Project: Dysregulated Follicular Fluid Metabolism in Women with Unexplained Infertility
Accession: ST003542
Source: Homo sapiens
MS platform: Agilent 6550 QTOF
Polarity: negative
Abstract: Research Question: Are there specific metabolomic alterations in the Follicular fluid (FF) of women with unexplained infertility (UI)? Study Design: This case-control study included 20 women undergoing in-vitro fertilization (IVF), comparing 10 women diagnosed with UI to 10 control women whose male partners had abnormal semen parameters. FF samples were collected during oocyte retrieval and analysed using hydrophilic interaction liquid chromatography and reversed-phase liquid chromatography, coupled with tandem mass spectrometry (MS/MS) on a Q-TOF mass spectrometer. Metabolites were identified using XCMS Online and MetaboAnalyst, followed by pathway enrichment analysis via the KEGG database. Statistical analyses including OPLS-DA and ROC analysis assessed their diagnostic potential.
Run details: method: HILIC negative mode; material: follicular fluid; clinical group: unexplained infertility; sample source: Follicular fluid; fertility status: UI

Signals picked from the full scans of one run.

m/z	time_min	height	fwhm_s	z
524.564	14.44	3.8e2	42	2
158.975	14.44	3.7e2	18	-
530.244	14.44	3.5e2	12	-
168.979	14.49	8.2e2	49	-
217.103	14.49	5.9e2	16	-
420.094	14.49	5.8e2	29	-
428.118	14.49	5.7e2	24	-
502.200	14.49	5.7e2	30	-
261.130	14.49	5.7e2	55	-
525.248	14.49	5.3e2	170	-
263.051	14.49	4.8e2	13	-
311.165	14.49	4.6e2	49	-
243.057	14.49	4.6e2	24	-
126.025	14.49	3.9e2	21	-
335.116	14.49	3.9e2	9	-
309.108	14.49	3.6e2	14	-
350.080	14.49	3.5e2	14	-
179.837	14.49	3.4e2	20	-
335.122	14.51	8.3e2	138	-
162.038	14.51	5.4e2	14	-
405.173	14.51	4.4e2	37	-
650.067	14.53	4.0e2	84	-
399.037	14.53	3.3e2	26	-
138.857	14.53	3.3e2	29	-
118.897	14.53	3.0e2	23	-
333.092	14.56	8.0e2	21	-
353.070	14.56	7.8e2	68	-
369.093	14.56	5.7e2	66	-
309.168	14.56	4.8e2	69	-
330.995	14.56	3.6e2	16	-
352.086	14.56	3.5e2	15	-
221.897	14.56	3.3e2	34	-
193.049	14.60	1.2e3	86	-
503.063	14.60	3.9e2	13	-
397.095	14.60	3.8e2	18	-
198.872	14.60	3.1e2	13	-
334.067	14.60	2.5e2	10	-
365.044	14.62	6.5e2	93	-
270.936	14.62	5.7e2	127	-
349.078	14.62	4.7e2	16	-
